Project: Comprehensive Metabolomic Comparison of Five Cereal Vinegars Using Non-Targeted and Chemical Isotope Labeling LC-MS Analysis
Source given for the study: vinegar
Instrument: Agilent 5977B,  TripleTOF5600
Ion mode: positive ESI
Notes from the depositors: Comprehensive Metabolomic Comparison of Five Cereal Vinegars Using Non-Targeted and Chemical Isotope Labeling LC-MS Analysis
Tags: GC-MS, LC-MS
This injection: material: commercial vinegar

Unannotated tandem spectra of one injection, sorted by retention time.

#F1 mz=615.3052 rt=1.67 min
# DOMINANT, > 33 %
240.0972	244.1294	245.1124	368.1553	369.1591	484.2155
# INTERMEDIATE, 8–33 %
70.0667	84.0463	101.0706	129.0664	147.0749	187.1078	195.0741	212.1030	226.1161	227.1036	228.1037	241.0978	257.1254	351.1284	483.2162
# MINOR, ≤ 8 %
332.1717

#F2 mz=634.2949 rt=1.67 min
# DOMINANT, > 33 %
276.1453	294.1536
# INTERMEDIATE, 8–33 %
132.1003	155.0777	230.1384	245.1188	248.1479	251.1388	258.1304	279.1382	292.1213	505.2126	550.2614	562.2482	562.2687	580.2682	616.2620
# MINOR, ≤ 8 %
187.1031	314.1530	351.1790	357.1674	402.1593

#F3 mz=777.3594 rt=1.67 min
# DOMINANT, > 33 %
276.1434	277.1504	294.1543	484.2088	494.2177
# INTERMEDIATE, 8–33 %
227.1040	230.1387	240.0969	244.1327	258.1378	259.1352	295.1645	324.1466	352.1270	368.1579	368.1805	369.1586	442.1927	483.1997	483.2162
# MINOR, ≤ 8 %
231.1390	245.1161

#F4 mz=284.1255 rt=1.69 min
# DOMINANT, > 33 %
70.0670	84.0462	181.0972	209.0914
# INTERMEDIATE, 8–33 %
57.0363	117.0547	135.0649	173.0938
# MINOR, ≤ 8 %
73.0304

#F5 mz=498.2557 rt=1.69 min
# DOMINANT, > 33 %
116.0707	215.1384
# INTERMEDIATE, 8–33 %
72.0832
# MINOR, ≤ 8 %
70.0671	143.1181

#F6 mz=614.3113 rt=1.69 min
# DOMINANT, > 33 %
240.0952	368.1570	483.2194
# INTERMEDIATE, 8–33 %
84.0455	195.0736	212.1041	222.0886	226.1157	227.1003	244.1305	245.1163	246.1197	257.1238	392.1694	614.3080
# MINOR, ≤ 8 %
101.0686	116.0691	129.0652	181.0942	338.1364	351.1282	449.1640

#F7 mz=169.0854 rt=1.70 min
# DOMINANT, > 33 %
69.0363	73.0669
# INTERMEDIATE, 8–33 %
55.0576	169.0842
# MINOR, ≤ 8 %
105.0486

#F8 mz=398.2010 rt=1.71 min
# DOMINANT, > 33 %
86.0973	132.1015	380.1411
# INTERMEDIATE, 8–33 %
110.0713	144.1014	147.0591	149.0663	237.1449	268.0718	380.1750
# MINOR, ≤ 8 %
70.0694	72.0852	118.0341	136.0774	137.0762	176.1320	182.0884	200.1279	204.0906	209.0549	219.1206	233.1326

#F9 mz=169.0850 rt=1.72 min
# DOMINANT, > 33 %
55.0582	69.0350	73.0665
# INTERMEDIATE, 8–33 %
110.0620	169.0882
# MINOR, ≤ 8 %
53.0421	151.0960

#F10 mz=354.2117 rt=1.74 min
# DOMINANT, > 33 %
86.0981	132.1026
# INTERMEDIATE, 8–33 %
192.1012
# MINOR, ≤ 8 %
136.0739	174.0887	264.1228	318.1125	336.1102

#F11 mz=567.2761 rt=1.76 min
# DOMINANT, > 33 %
213.1238	355.1591	567.2761
# INTERMEDIATE, 8–33 %
70.0667	199.1068	226.1182	227.1028	452.2182
# MINOR, ≤ 8 %
84.0458	116.0717	181.0969	208.1082	209.0896	212.0893	213.0888	279.1369	280.1400	323.1715	324.1534	341.1796	365.1444	549.2541

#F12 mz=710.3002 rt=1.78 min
# DOMINANT, > 33 %
116.0707	224.0783	240.0988	355.1626	356.1487
# INTERMEDIATE, 8–33 %
129.0660	178.0724	181.0966	209.0926	212.1035	227.1037	338.1293	356.1195	710.3011
# MINOR, ≤ 8 %
70.0671	148.0594	195.0772	223.0708

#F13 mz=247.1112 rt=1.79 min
# DOMINANT, > 33 %
70.0671
# INTERMEDIATE, 8–33 %
72.0828	84.0450	144.1013	247.1084
# MINOR, ≤ 8 %
184.0958

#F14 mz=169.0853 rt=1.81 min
# DOMINANT, > 33 %
69.0359
# INTERMEDIATE, 8–33 %
55.0576	73.0676	95.0604
# MINOR, ≤ 8 %
54.0380	101.0630

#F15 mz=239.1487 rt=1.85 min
# DOMINANT, > 33 %
55.0575	57.0367	73.0668
# INTERMEDIATE, 8–33 %
75.0447	147.1020
# MINOR, ≤ 8 %
136.0876

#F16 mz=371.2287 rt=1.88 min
# DOMINANT, > 33 %
70.0668	173.0913
# INTERMEDIATE, 8–33 %
72.0824	171.1467	267.0001
# MINOR, ≤ 8 %
73.0467	250.9667

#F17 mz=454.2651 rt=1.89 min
# DOMINANT, > 33 %
244.1272	341.1828	454.2597
# INTERMEDIATE, 8–33 %
70.0674	86.0978	120.0795	130.0489	147.0772	166.0872	183.1458	209.0764	211.1435	225.0972	226.1021	227.0973	232.0954	339.1876	436.2115
# MINOR, ≤ 8 %
110.0735	127.0363	208.0707	370.1883

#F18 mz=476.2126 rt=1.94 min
# DOMINANT, > 33 %
120.0811	166.0858	249.0818	250.0871
# INTERMEDIATE, 8–33 %
232.1544
# MINOR, ≤ 8 %
103.0552	131.0493	149.0594	249.1268

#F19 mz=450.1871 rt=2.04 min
# DOMINANT, > 33 %
178.0849	224.0906
# INTERMEDIATE, 8–33 %
132.0811	263.1780	366.2000
# MINOR, ≤ 8 %
130.0635	150.0902	198.1094	249.1051

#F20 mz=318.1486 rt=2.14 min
# DOMINANT, > 33 %
70.0672
# INTERMEDIATE, 8–33 %
141.1012	150.0582	169.0965	221.0949

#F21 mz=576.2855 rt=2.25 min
# DOMINANT, > 33 %
219.1341
# INTERMEDIATE, 8–33 %
132.1031	173.1312	201.1228	229.1204	244.1314	246.1452	358.1629	576.2852
# MINOR, ≤ 8 %
86.0994	148.0586	155.1195	166.0829	183.1180	187.1091	212.1004	216.0933	231.0957	247.1300

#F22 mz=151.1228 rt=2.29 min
# DOMINANT, > 33 %
109.0756	151.1209
# INTERMEDIATE, 8–33 %
95.0609	110.0833
# MINOR, ≤ 8 %
54.0380	55.0564	65.0415	67.0554	68.0516	70.0662	80.0483	91.0551	94.0628	97.0752	108.0779	121.0759	122.0843	123.0908	134.0981	135.0915	136.0985	149.1019

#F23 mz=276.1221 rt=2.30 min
# DOMINANT, > 33 %
81.0350	109.0286	127.0391
# INTERMEDIATE, 8–33 %
53.0420	60.0480	86.0978	132.1010	194.0797	276.1216
# MINOR, ≤ 8 %
69.0466	99.0576	117.0680	120.0795	145.0624	146.0621	155.1202	162.0533	176.0702	201.1233	219.1334	259.0732

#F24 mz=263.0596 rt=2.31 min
# DOMINANT, > 33 %
56.9687	128.9861	173.0119	219.0167
# INTERMEDIATE, 8–33 %
85.0281	100.9918	110.0717	113.0255	141.0187	171.0889	172.0313	185.1073	201.0080	227.0968
# MINOR, ≤ 8 %
117.0641	132.0516	145.0166	172.0963	174.0232	175.0001	175.0916	245.1291

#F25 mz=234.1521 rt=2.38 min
# DOMINANT, > 33 %
56.0541	74.0615	75.0644
# INTERMEDIATE, 8–33 %
55.0598	57.0356	57.0542	60.0468	72.0829	73.0874	86.0978	87.1005	133.1064	188.1467
# MINOR, ≤ 8 %
70.0669	77.0434	84.0477	132.0996	134.0774	134.0822	148.0733	156.1069	234.1508

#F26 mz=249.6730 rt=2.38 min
# DOMINANT, > 33 %
70.0674	86.0979	175.1192
# INTERMEDIATE, 8–33 %
69.0722	112.0891	116.0738	140.0805	158.0920
# MINOR, ≤ 8 %
60.0569	130.0940	133.0788	161.0956	162.0887	164.0674	167.1164	176.1229	186.0551	199.1781	204.0756	204.1159	208.1540	212.1395

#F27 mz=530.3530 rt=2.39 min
# DOMINANT, > 33 %
229.1532
# INTERMEDIATE, 8–33 %
70.0667	185.1606	213.1578
# MINOR, ≤ 8 %
86.0980	116.0701	302.2067

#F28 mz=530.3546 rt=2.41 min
# DOMINANT, > 33 %
229.1550
# INTERMEDIATE, 8–33 %
70.0672	185.1655	213.1576
# MINOR, ≤ 8 %
302.2066

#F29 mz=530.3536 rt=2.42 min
# DOMINANT, > 33 %
229.1543
# INTERMEDIATE, 8–33 %
70.0672	213.1623	302.1997
# MINOR, ≤ 8 %
86.0966	116.0701	183.1504	185.1630	324.1303

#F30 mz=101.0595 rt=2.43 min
# DOMINANT, > 33 %
101.0580
# INTERMEDIATE, 8–33 %
55.0204	55.0478	56.0500	61.0276	73.0271
# MINOR, ≤ 8 %
59.0530	61.0334	80.0538	82.0619

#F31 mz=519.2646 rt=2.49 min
# DOMINANT, > 33 %
320.1604	435.2221	465.2372
# INTERMEDIATE, 8–33 %
164.1052	209.1298	230.1416	239.1345	257.1447	292.1674	322.1750	332.1604	350.1718	368.1738	418.2024	447.2217	483.2518	501.1912	501.2322	501.2641	519.2652
# MINOR, ≤ 8 %
194.1183	242.1527

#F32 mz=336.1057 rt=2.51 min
# DOMINANT, > 33 %
86.0978	272.1465
# INTERMEDIATE, 8–33 %
122.0275	125.0493	142.0667	177.9977	194.1163	200.0726	212.1242	221.0078	223.0174	240.1225	300.1443	318.1527	319.0803	336.1025
# MINOR, ≤ 8 %
132.0112	195.0224	215.0809	230.1375	239.1320	258.1284

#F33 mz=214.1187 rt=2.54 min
# DOMINANT, > 33 %
125.0226
# INTERMEDIATE, 8–33 %
69.0336	94.0628	97.0281	140.0683	154.0882	168.0694	196.0593
# MINOR, ≤ 8 %
70.0656	126.0959	137.0548	137.0680

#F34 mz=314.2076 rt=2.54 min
# DOMINANT, > 33 %
70.0666	72.0822	116.0693	171.1474
# INTERMEDIATE, 8–33 %
55.0564	199.1405
# MINOR, ≤ 8 %
215.1366

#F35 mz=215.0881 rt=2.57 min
# DOMINANT, > 33 %
70.0671
# INTERMEDIATE, 8–33 %
56.0523	74.0626	85.0425	86.0982	113.0686	141.0674	169.0733	169.1323	197.1297
# MINOR, ≤ 8 %
57.0590	58.0694	69.0669	80.0468	141.1002	215.0866

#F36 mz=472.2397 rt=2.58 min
# DOMINANT, > 33 %
155.0818	472.2402
# INTERMEDIATE, 8–33 %
70.0669	205.0822	268.1683	288.1340
# MINOR, ≤ 8 %
72.0836	86.0968	116.0725	127.0858	143.1208	148.0625	156.0857	199.1479	212.1053	215.1317	227.1011	240.1623	287.1288	343.1857	357.2077	454.2112

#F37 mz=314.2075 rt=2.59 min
# DOMINANT, > 33 %
70.0675	72.0829	116.0707	171.1487
# INTERMEDIATE, 8–33 %
55.0578	199.1434
# MINOR, ≤ 8 %
215.1389

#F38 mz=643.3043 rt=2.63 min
# DOMINANT, > 33 %
240.0988	311.1373	394.1712	412.1886	508.2123	509.2079	526.2377	527.2094	625.2917	626.2713	643.2947
# INTERMEDIATE, 8–33 %
129.0670	173.0940	212.0983	215.1017	216.0978	232.1298	266.1387	284.1527	287.1304	333.1772	598.3021

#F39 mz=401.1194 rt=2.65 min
# DOMINANT, > 33 %
150.0183	329.0761
# INTERMEDIATE, 8–33 %
192.0656	347.0880	365.0944
# MINOR, ≤ 8 %
187.1051

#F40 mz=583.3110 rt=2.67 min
# DOMINANT, > 33 %
244.1274	583.3092
# INTERMEDIATE, 8–33 %
70.0664	183.1473	339.2031
# MINOR, ≤ 8 %
101.0729	130.0509	147.0769	181.0991	211.1427	215.1416	221.1281	226.1132	227.0988	242.1429	245.1332	324.1477	340.1840	340.2000	355.1652	491.1492	565.2155

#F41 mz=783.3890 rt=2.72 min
# DOMINANT, > 33 %
331.1980
# INTERMEDIATE, 8–33 %
200.1103	213.1266	214.1186	232.1315	452.2159	453.2045	466.2385	491.1509	783.3972
# MINOR, ≤ 8 %
186.1149	191.0802	197.0969	198.0712	215.1008	268.1739	313.1907	337.1409	337.1586	348.0817	491.1292

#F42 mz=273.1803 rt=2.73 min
# DOMINANT, > 33 %
70.0669	72.0826	174.1147
# INTERMEDIATE, 8–33 %
77.0417	84.0508	91.0575	156.1089	176.1147	185.0907	255.0903
# MINOR, ≤ 8 %
53.0391	55.0630	156.0824	159.0505	186.0824

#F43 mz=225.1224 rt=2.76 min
# DOMINANT, > 33 %
70.0679	100.0756	192.9984	209.0292	225.1260
# INTERMEDIATE, 8–33 %
69.0365	72.0827	82.0667	98.0585	147.0985	164.9663	179.1203	207.0396
# MINOR, ≤ 8 %
115.0015	122.0264	135.0281	137.0589	140.0764	162.9559	166.9853	191.0132	197.1297

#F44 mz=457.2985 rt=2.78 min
# DOMINANT, > 33 %
229.1531
# INTERMEDIATE, 8–33 %
70.0674	183.1117
# MINOR, ≤ 8 %
72.0832	84.0459	116.0706	373.1738

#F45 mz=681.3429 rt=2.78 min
# DOMINANT, > 33 %
213.1243	229.1535	453.1999
# INTERMEDIATE, 8–33 %
70.0673	491.1391	681.3432
# MINOR, ≤ 8 %
116.0695	338.1409

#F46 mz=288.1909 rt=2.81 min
# DOMINANT, > 33 %
72.0834	143.1189
# INTERMEDIATE, 8–33 %
55.0581	171.1118
# MINOR, ≤ 8 %
217.1570

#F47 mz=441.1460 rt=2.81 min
# DOMINANT, > 33 %
213.0363
# INTERMEDIATE, 8–33 %
213.1214	251.0946	251.1352
# MINOR, ≤ 8 %
70.0662	211.1164

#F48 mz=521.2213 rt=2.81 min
# DOMINANT, > 33 %
136.0740	229.1204	229.1536	247.1099	293.1098	437.2064
# INTERMEDIATE, 8–33 %
84.0460	116.0663	182.0785	183.1083	194.0798	202.0897	230.1544	239.0688	267.0564	293.1418	341.0663	429.1523	429.1724	503.1445	503.2039	503.2415

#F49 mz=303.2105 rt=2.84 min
# DOMINANT, > 33 %
70.0671	86.0972	87.1022	217.0928	229.0997	230.1061	285.1270
# INTERMEDIATE, 8–33 %
84.0435	157.0796	166.0682	182.0903	183.0945	186.0929	186.1728	188.0697	190.0872	199.1818	200.1854	214.0800	225.1031	237.0562	267.1363

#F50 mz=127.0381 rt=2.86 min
# DOMINANT, > 33 %
127.0351
# INTERMEDIATE, 8–33 %
53.0404	55.0211	81.0324	109.0256
# MINOR, ≤ 8 %
51.0290	53.0031	67.0537	68.9976	69.0329	71.0150	79.0513	108.0445

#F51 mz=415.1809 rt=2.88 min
# DOMINANT, > 33 %
144.1016
# INTERMEDIATE, 8–33 %
70.0673	116.0723	183.1508	189.1219	197.1258	208.0971	225.1256	226.1228	272.1622	300.1599	316.1889
# MINOR, ≤ 8 %
72.0835	84.0460	98.0958	169.1357	173.0928	188.0979	211.1481	298.1736	397.1814	415.1809

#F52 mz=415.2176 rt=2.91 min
# DOMINANT, > 33 %
144.1013
# INTERMEDIATE, 8–33 %
70.0664	84.0461	189.1234	226.1179	227.0970	231.0952	272.1632	300.1553
# MINOR, ≤ 8 %
86.0973	101.0723	116.0701	208.0957	225.1291	415.2161

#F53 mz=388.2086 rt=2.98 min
# DOMINANT, > 33 %
144.1015	267.0011	355.0692
# INTERMEDIATE, 8–33 %
70.0676	73.0490	98.0963	116.0724	147.0749	175.1177	200.1247	217.1182	245.1509	250.9580	273.1499	288.2009
# MINOR, ≤ 8 %
69.0722	86.0992	130.0516	203.1149	281.0439	281.0642	370.2225

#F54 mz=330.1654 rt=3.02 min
# DOMINANT, > 33 %
84.0460	86.0984	106.0508	129.0658	197.1288
# INTERMEDIATE, 8–33 %
60.0468	69.0724	72.0825	74.0623	140.0720
# MINOR, ≤ 8 %
56.0516	70.0675	88.0418	118.0877	167.0822	169.1366	185.0892	219.1337	225.1248	312.1575

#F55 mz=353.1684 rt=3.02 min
# DOMINANT, > 33 %
144.1008	353.1645
# INTERMEDIATE, 8–33 %
69.0716	98.0966	136.0785	191.0209
# MINOR, ≤ 8 %
76.0421	81.0374	147.0555	150.0549	208.0788	213.0797	261.0656	272.0894	335.1125

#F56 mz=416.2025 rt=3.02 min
# DOMINANT, > 33 %
144.1008
# INTERMEDIATE, 8–33 %
70.0702	98.0952	116.0728	181.0964	203.1214	227.0985	273.1494	301.1341
# MINOR, ≤ 8 %
72.0802	84.0469	142.1303	214.1286	215.1343	218.1239	245.1380	266.1305	317.1513	324.1046	398.1871	398.2135

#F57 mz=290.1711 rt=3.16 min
# DOMINANT, > 33 %
56.0525	74.0616	86.0982	131.0818	132.1023	143.1171	159.0777	189.1251
# INTERMEDIATE, 8–33 %
84.0457	113.0731	123.0453	130.0644	141.0535	171.1138	217.0717	245.1589
# MINOR, ≤ 8 %
57.0355	70.0660	86.0620	135.0438	158.0645	244.1005

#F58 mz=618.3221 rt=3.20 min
# DOMINANT, > 33 %
244.1281	618.3251
# INTERMEDIATE, 8–33 %
120.0796	147.0746	219.1433	247.1405	300.1909	354.1724	355.1733	375.2063
# MINOR, ≤ 8 %
70.0649	101.0693	227.1005	372.1965	534.2466	564.2770	582.2116	601.3089

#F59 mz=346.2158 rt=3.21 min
# DOMINANT, > 33 %
72.0831	86.0971	87.1009	129.1014	130.1037	158.0986
# INTERMEDIATE, 8–33 %
69.0735	73.0852	143.1121	157.0975	158.0781	164.0731	171.1140	172.1138	175.1102	176.0927	176.1140	199.1880	233.1356	256.1359	271.1869	346.2190

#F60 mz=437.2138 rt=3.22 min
# DOMINANT, > 33 %
110.0713	306.1208	437.2087
# INTERMEDIATE, 8–33 %
278.1210	324.1327	419.2094
# MINOR, ≤ 8 %
83.0626	132.0437	167.0932	177.0749	213.1375	223.1602	245.1249	251.1567	260.1159	262.1271	262.1434	269.1602	305.1450	324.1230	391.2154	420.1626

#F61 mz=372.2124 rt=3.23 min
# DOMINANT, > 33 %
70.0673	130.0861	215.1384
# INTERMEDIATE, 8–33 %
73.0492	84.0826	227.1389	229.1545	251.9662	266.9952	267.9977	282.0549	356.0704	372.2136
# MINOR, ≤ 8 %
116.0698	140.0740	148.0610	179.9654	213.0801	249.9819	255.1383	266.0214	354.1598

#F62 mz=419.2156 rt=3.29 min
# DOMINANT, > 33 %
210.1116
# INTERMEDIATE, 8–33 %
96.0450	198.0430	260.0940
# MINOR, ≤ 8 %
146.0609	152.0374	419.2189

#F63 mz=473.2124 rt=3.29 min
# DOMINANT, > 33 %
144.0792	171.0899	296.0878	473.2163
# INTERMEDIATE, 8–33 %
70.0680	129.0733	130.0493	147.0709	154.0660	182.0575	199.0858	214.0779	223.0714	245.1093	257.1219	275.1334	310.1170	313.1236	327.1430	327.1579	358.1978	456.1925
